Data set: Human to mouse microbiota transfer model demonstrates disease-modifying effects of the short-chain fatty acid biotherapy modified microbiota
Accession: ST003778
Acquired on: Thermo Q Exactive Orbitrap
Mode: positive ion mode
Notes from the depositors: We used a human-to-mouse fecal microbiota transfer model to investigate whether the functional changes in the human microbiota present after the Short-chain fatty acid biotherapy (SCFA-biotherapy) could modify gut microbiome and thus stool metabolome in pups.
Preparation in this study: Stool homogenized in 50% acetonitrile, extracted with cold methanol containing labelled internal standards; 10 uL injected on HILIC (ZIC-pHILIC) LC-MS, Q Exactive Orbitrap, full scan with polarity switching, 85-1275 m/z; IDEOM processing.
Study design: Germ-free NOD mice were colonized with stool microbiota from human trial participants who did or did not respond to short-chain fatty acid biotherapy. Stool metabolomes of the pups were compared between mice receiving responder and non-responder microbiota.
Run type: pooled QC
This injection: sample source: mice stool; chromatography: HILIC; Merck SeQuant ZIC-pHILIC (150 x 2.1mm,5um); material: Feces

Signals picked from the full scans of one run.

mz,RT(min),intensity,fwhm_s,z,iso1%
536.1669,3.19,1.5e7,13,1,49
608.4671,3.19,6.7e6,20,1,44
680.4757,3.21,8.1e6,14,1,52
490.4266,3.24,1.5e7,18,1,34
634.5416,3.24,1.4e7,21,1,43
636.5565,3.24,8.7e6,20,1,42
569.4775,3.24,6.1e6,24,1,35
429.3733,3.27,1.0e7,30,1,35
535.2713,3.33,7.0e6,48,-,-
445.3683,3.33,6.1e6,32,1,35
736.5896,3.35,6.2e6,15,1,50
420.3123,3.39,2.9e7,39,1,29
734.5753,3.39,7.7e6,21,1,57
374.3275,3.39,7.1e6,38,-,-
495.3089,3.41,8.6e6,29,1,29
327.2325,3.41,6.1e6,25,-,-
372.3112,3.47,8.9e7,45,1,24
355.2846,3.47,4.0e7,37,1,24
370.2955,3.47,1.5e7,64,1,26
263.2374,3.47,1.1e7,42,1,22
337.2739,3.47,8.6e6,46,-,-
316.2850,3.48,1.4e7,21,1,22
283.2637,3.48,1.2e7,18,-,-
314.2693,3.48,1.1e7,21,1,21
318.3008,3.48,9.3e6,18,1,21
217.1591,3.50,2.3e7,23,1,17
295.2272,3.51,2.9e7,26,1,20
353.2690,3.51,2.3e7,57,-,-
299.2588,3.51,1.6e7,37,-,-
281.2484,3.51,9.1e6,37,1,21
488.2757,3.53,1.0e7,27,1,34
277.2166,3.56,1.9e7,24,-,-
293.2115,3.56,8.7e6,32,-,-
279.2323,3.57,4.2e7,31,1,20
235.1697,3.57,1.5e7,18,1,21
330.2645,3.57,1.1e7,20,1,21
324.2900,3.57,9.2e6,68,-,-
351.2531,3.57,8.2e6,55,-,-
393.2862,3.57,7.7e6,54,-,-
215.1434,3.57,7.0e6,15,1,20
297.2428,3.63,5.2e7,27,1,20
332.2800,3.65,1.5e7,17,1,22
432.2386,3.65,9.9e6,55,-,-
490.2914,3.66,2.7e7,21,-,-
315.2534,3.68,6.3e7,16,1,19
491.2955,3.71,8.4e6,20,1,23
233.1540,3.72,7.6e6,25,1,17
396.1843,3.72,7.0e6,18,-,-
317.2697,3.78,8.9e6,17,1,20
489.3105,3.86,6.0e6,27,-,-
568.3412,3.87,6.2e6,58,-,-
207.1596,3.93,1.4e7,23,1,13
224.1861,3.95,7.3e6,21,-,-
397.1794,4.02,9.1e6,19,-,-
585.2919,4.02,6.5e6,58,-,-
520.3385,4.07,1.1e7,50,-,-
522.3558,4.07,1.0e7,54,-,-
497.3450,4.08,7.6e6,50,-,-
288.2902,4.08,7.1e6,53,-,-
348.2748,4.08,7.0e6,17,1,28
229.1440,4.08,5.9e6,46,1,14
454.2936,4.11,2.7e7,49,-,-
441.2810,4.13,8.5e6,40,-,-
440.2778,4.19,3.8e7,42,-,-
455.2975,4.19,7.3e6,45,-,-
524.3716,4.21,9.9e6,58,-,-
282.2795,4.22,8.2e6,75,-,-
496.3407,4.28,2.7e7,49,-,-
651.3609,4.28,9.3e6,37,1,41
426.2634,4.28,7.6e6,34,-,-
595.3492,4.31,1.4e7,33,-,-
593.3338,4.37,2.9e7,29,1,37
303.1707,4.42,6.2e6,19,1,21
591.3185,4.45,2.7e7,27,1,38
245.1863,4.45,1.6e7,12,1,17
441.3730,4.49,1.2e7,65,1,32
457.3683,4.49,6.4e6,49,1,32
231.1708,4.61,1.2e7,7,1,12
362.2540,4.67,1.1e7,7,1,20
452.3126,4.67,6.8e6,6,-,-
639.3243,4.69,1.1e7,7,1,41
468.3078,4.69,7.7e6,5,1,19
410.3270,4.85,7.1e6,16,-,-
441.3731,4.88,1.1e7,16,1,30
534.3301,4.88,6.5e6,16,-,-
457.3679,4.88,6.3e6,16,-,-
533.3272,4.94,2.2e7,16,-,-
279.1710,4.96,7.0e6,11,1,20
271.0604,4.96,6.7e6,14,1,21
424.3065,4.97,6.6e6,11,-,-
426.3220,4.99,3.9e7,8,1,26
245.1864,4.99,1.9e7,9,1,15
362.2541,5.02,1.4e7,7,1,21
639.3244,5.03,1.5e7,8,1,40
556.2986,5.03,8.2e6,8,1,31
309.2064,5.05,7.5e6,10,1,18
231.1707,5.08,1.6e7,14,1,15
351.1552,5.08,7.1e6,10,1,15
391.2084,5.09,1.2e7,13,-,-
425.1921,5.09,7.3e6,14,-,-
